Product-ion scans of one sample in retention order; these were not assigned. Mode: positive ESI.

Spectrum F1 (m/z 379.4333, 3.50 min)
193.9750: 39
196.0158: 38
199.0950: 33
264.9907: 34
293.2212: 53
296.0844: 49
297.0519: 49
305.1132: 36
318.9182: 39
325.9282: 42
332.0217: 59
333.0143: 32
339.2446: 42
343.2364: 37
343.9290: 50
344.9778: 37
357.1166: 33
359.2131: 60
360.0477: 100
361.0325: 47
362.0983: 75
368.4282: 31

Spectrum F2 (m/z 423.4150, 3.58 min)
215.2501: 24
251.1340: 23
273.0529: 24
291.1007: 34
293.0400: 38
303.1781: 25
317.9285: 22
319.9907: 36
337.9907: 29
348.9904: 30
362.0796: 27
376.1132: 35
379.1577: 74
380.2169: 36
387.8976: 28
393.1176: 24
404.1548: 100
405.2452: 29
406.1260: 34
407.0923: 27
407.2611: 27
418.2751: 46

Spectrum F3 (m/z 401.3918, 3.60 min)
133.0779: 100
134.0844: 5
145.0795: 63
151.0556: 7
163.0672: 17
171.0342: 10
177.0954: 45
189.0659: 44
195.0596: 44
207.0646: 37
215.0049: 19
225.0661: 6
233.0222: 6
239.0921: 24
251.0578: 35
295.0905: 42
296.1474: 5
313.0963: 61
339.1419: 9
357.1519: 58
358.0860: 6
383.1446: 22

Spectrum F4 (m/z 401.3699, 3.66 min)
131.0630: 7
133.0847: 100
134.0725: 8
145.0498: 35
151.1631: 6
171.0515: 6
177.0815: 67
189.0124: 39
190.0248: 6
195.0440: 31
207.0481: 25
215.0847: 17
239.0670: 25
251.1097: 45
295.1407: 37
310.1105: 5
313.1403: 49
339.1257: 16
357.1754: 54
358.1385: 8
383.1238: 19
384.1813: 6

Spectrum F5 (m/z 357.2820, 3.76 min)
101.0656: 6
133.0788: 100
145.0544: 42
163.0428: 11
171.0337: 8
177.0330: 19
188.9637: 36
195.0862: 15
207.0594: 27
215.0490: 6
215.9906: 6
239.0494: 9
251.0830: 31
252.9706: 6
265.1901: 8
269.0580: 20
269.2545: 7
295.0862: 10
313.1721: 22
339.1426: 13
340.0729: 7
342.8055: 8

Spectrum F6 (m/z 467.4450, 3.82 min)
292.9497: 26
297.3033: 12
301.0991: 22
317.1070: 15
374.1789: 12
396.1789: 14
405.2146: 23
422.1710: 29
423.1476: 100
423.3322: 42
427.6543: 16
428.2131: 15
431.9280: 20
434.1780: 16
436.1402: 17
441.3996: 14
447.1415: 18
447.9460: 65
448.2253: 35
449.1209: 19
451.0889: 61
465.1178: 35

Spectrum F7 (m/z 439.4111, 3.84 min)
263.0212: 55
287.7728: 18
289.0378: 25
307.0533: 56
323.2862: 13
333.0802: 14
351.0863: 58
367.0532: 14
374.0272: 13
374.9934: 20
377.0355: 26
379.1224: 38
392.1620: 14
395.1664: 100
396.1584: 24
398.9281: 12
402.1022: 13
409.9419: 13
415.8163: 14
419.0601: 14
421.0464: 45
437.1305: 17

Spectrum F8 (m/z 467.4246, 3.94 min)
145.9309: 20
198.8343: 6
256.9907: 12
276.9596: 33
280.0532: 23
300.9938: 10
317.1752: 29
356.3029: 6
356.9920: 11
378.0218: 5
379.1989: 26
381.1782: 14
386.0869: 15
406.1615: 17
423.1793: 100
430.2405: 9
430.9667: 14
434.0844: 13
448.0860: 4
449.2743: 25
451.1761: 4

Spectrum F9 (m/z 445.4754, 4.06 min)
133.0920: 100
145.0441: 28
146.0677: 8
163.0216: 11
171.0668: 10
175.0079: 8
177.0727: 59
189.0261: 49
195.0356: 16
207.0362: 23
215.0686: 30
221.0367: 29
233.0270: 12
239.1201: 36
251.0743: 45
283.0946: 8
295.1473: 55
339.1341: 23
357.1305: 48
383.2097: 18
401.1635: 74
427.1865: 16

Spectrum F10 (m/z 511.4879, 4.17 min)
198.9979: 8
215.0661: 25
249.0221: 9
273.0222: 7
304.2095: 12
309.9284: 14
317.0211: 5
326.0221: 25
335.1796: 10
379.1784: 12
379.4396: 6
405.1603: 18
423.0826: 24
449.0611: 13
449.2824: 7
456.7412: 11
467.2046: 100
467.3910: 14
468.0777: 40
469.3727: 18
492.9990: 5
493.3401: 24

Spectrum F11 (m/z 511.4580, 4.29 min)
263.0533: 15
316.9593: 13
332.1782: 25
335.1527: 16
337.2092: 15
349.2045: 15
361.1358: 78
365.0836: 14
379.1153: 35
390.8968: 15
399.9236: 15
405.1608: 35
411.0215: 16
415.9907: 35
423.4594: 27
448.9966: 16
450.1468: 12
467.1790: 100
477.1784: 34
482.4976: 18
492.0403: 38
493.1790: 57

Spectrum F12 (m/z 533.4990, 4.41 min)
177.0510: 55
178.1250: 15
188.8963: 28
189.0454: 23
207.0419: 13
215.0441: 34
221.1290: 20
239.0997: 68
251.1123: 20
265.0610: 12
283.1950: 64
295.1255: 39
327.0557: 22
339.0811: 29
357.0980: 24
383.2044: 31
427.1501: 13
445.2116: 63
489.1851: 100
490.1595: 43
515.1707: 34
516.1803: 20

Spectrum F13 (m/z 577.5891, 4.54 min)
171.0372: 21
177.0478: 100
189.0569: 65
215.0271: 42
239.0008: 47
250.9616: 39
251.1312: 37
258.9993: 18
269.0152: 14
295.1382: 16
339.2034: 17
383.1745: 34
401.2716: 27
471.0842: 32
489.1343: 44
489.3931: 21
490.2718: 16
515.1560: 19
515.3315: 26
533.2593: 68
534.2141: 62
559.0730: 27

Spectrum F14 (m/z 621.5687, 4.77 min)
177.0713: 87
215.0132: 77
221.0176: 32
239.0622: 61
251.0677: 25
259.1805: 30
283.0515: 69
295.0279: 34
327.1113: 26
339.0731: 33
365.1468: 27
383.1064: 62
427.1418: 35
489.2457: 84
507.1780: 34
533.1292: 100
577.3409: 89
578.1475: 30
587.1174: 41
591.1156: 30
598.9907: 27
603.1475: 63

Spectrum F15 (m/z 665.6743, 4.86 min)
194.9076: 22
215.0878: 39
239.1469: 63
259.0163: 24
276.9330: 21
282.9578: 26
283.1990: 26
295.0425: 28
327.0381: 35
339.1691: 31
383.0828: 39
427.1407: 44
445.1912: 37
471.1433: 22
489.3304: 20
516.0496: 21
559.2456: 35
577.2039: 100
607.3219: 26
621.3078: 82
630.0514: 19
654.7723: 22

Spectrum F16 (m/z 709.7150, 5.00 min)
239.0750: 32
265.0535: 29
283.0781: 60
295.1975: 26
327.1716: 62
339.1630: 49
383.1412: 33
427.1151: 29
428.2451: 24
445.1859: 25
471.0879: 24
489.2553: 40
515.1623: 49
526.9876: 24
577.2467: 27
603.2682: 51
621.2761: 100
642.9902: 28
665.3771: 87
673.2090: 32
690.0694: 35
691.1852: 33

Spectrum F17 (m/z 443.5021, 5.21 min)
133.0295: 100
144.9627: 24
177.0472: 92
192.1035: 28
195.0765: 32
214.0282: 42
236.0060: 32
239.0695: 29
251.1001: 29
258.1143: 56
280.0767: 48
283.1279: 44
295.0403: 32
327.1333: 62
339.1917: 31
371.2029: 52
377.1630: 33
384.1458: 24
399.1414: 66
415.1464: 46
421.1637: 82
427.2438: 34

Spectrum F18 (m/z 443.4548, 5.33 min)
133.0630: 100
177.0474: 64
192.0880: 28
214.1180: 42
215.0936: 22
236.0875: 31
239.0661: 32
258.1003: 41
283.1106: 31
318.0919: 35
327.1192: 38
358.1577: 40
371.1843: 23
383.1498: 25
399.1822: 40
415.1493: 33
421.2549: 29
424.1421: 45
425.1114: 27
426.0783: 73
427.1472: 72
433.1484: 34

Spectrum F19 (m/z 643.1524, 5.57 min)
486.1094: 11
488.1511: 13
489.1222: 6
504.1017: 5
599.2195: 6
623.1479: 100
624.1367: 47
625.1915: 10

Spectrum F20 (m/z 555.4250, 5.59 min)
222.0164: 7
295.8071: 6
359.9984: 6
361.1140: 7
387.1299: 7
388.0956: 100
389.0840: 11
406.0789: 7
406.9030: 12
408.9218: 6
413.0159: 8
423.2973: 6
447.6712: 13
448.1396: 7
449.2490: 8
471.0573: 6
493.0976: 6
496.1299: 5
511.2544: 13
526.0125: 7
536.1384: 8
539.0352: 7

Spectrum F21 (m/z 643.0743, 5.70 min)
461.1868: 6
465.1309: 4
473.1006: 5
486.0712: 5
488.1050: 9
489.0942: 4
504.1210: 4
511.1559: 5
599.2116: 8
623.1313: 100
624.1191: 23
625.1328: 18

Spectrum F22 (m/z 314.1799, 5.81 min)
145.0178: 14
177.0193: 100
178.0760: 4
188.0796: 12

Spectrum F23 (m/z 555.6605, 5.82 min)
220.1161: 36
239.9284: 36
363.0848: 43
382.1069: 45
388.1039: 59
462.0860: 74
467.2013: 65
469.0490: 42
493.2613: 71
494.1384: 35
511.2766: 100
511.9969: 56
512.2210: 44
514.1490: 57
517.9691: 45
521.1426: 48
522.1422: 44
536.0298: 74
537.1532: 61
537.6785: 41
538.2844: 46
539.0262: 39

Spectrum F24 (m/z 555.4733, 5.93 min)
229.2026: 27
290.9292: 31
326.0667: 26
350.0970: 34
354.0432: 25
417.0666: 24
436.1397: 39
441.1158: 28
449.1483: 27
467.2104: 77
484.9569: 30
499.7483: 25
511.2018: 100
514.9906: 31
518.5248: 26
519.9249: 24
522.0413: 37
531.0531: 26
532.3969: 33
536.0577: 81
537.2021: 54
545.6139: 29

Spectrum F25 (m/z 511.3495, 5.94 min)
189.0069: 25
231.1278: 24
312.1531: 28
330.1780: 22
355.0036: 41
408.0674: 30
427.1082: 40
436.0856: 25
436.2502: 25
437.7385: 25
448.8603: 26
449.1451: 36
463.1455: 45
467.1989: 100
479.0774: 28
480.1355: 23
491.1837: 57
492.1416: 100
493.1221: 86
494.0562: 47
495.1226: 33
495.2787: 27

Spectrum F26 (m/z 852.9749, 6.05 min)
398.3088: 21
399.3343: 7
560.3880: 5
706.4249: 100
707.4106: 53
708.3990: 12

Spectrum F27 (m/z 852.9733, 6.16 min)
398.3355: 21
399.3493: 6
706.4243: 100
707.4157: 44
708.4129: 10

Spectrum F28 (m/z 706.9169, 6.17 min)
380.3246: 9
398.3120: 45
399.3721: 20
560.3628: 100
561.3376: 32
562.3041: 6

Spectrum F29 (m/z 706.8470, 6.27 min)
380.2961: 6
398.3064: 48
399.3328: 10
560.3291: 100
561.3701: 47
562.3527: 8
688.4074: 5

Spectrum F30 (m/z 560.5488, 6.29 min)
365.0437: 5
380.3049: 24
381.2441: 6
398.3170: 100
399.2924: 39
400.3067: 13
402.1162: 4
402.8662: 4
465.9635: 11
478.9665: 4
541.2258: 7
542.0735: 10
543.1342: 8
543.9658: 4

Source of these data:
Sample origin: Fungi
Instrument: amaZon X
Study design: Crude extracts of many fungal strains isolated from plant root endosphere were profiled by UPLC-ESI-MS/MS for chemotaxonomy. Each run is a different strain in pure culture.
Preparation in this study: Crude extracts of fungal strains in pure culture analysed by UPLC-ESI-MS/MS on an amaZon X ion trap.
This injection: method: UPLC-ESI-MS/MS, amaZon X; material: crude extract of pure fungal culture; setting: root endosphere isolate
Data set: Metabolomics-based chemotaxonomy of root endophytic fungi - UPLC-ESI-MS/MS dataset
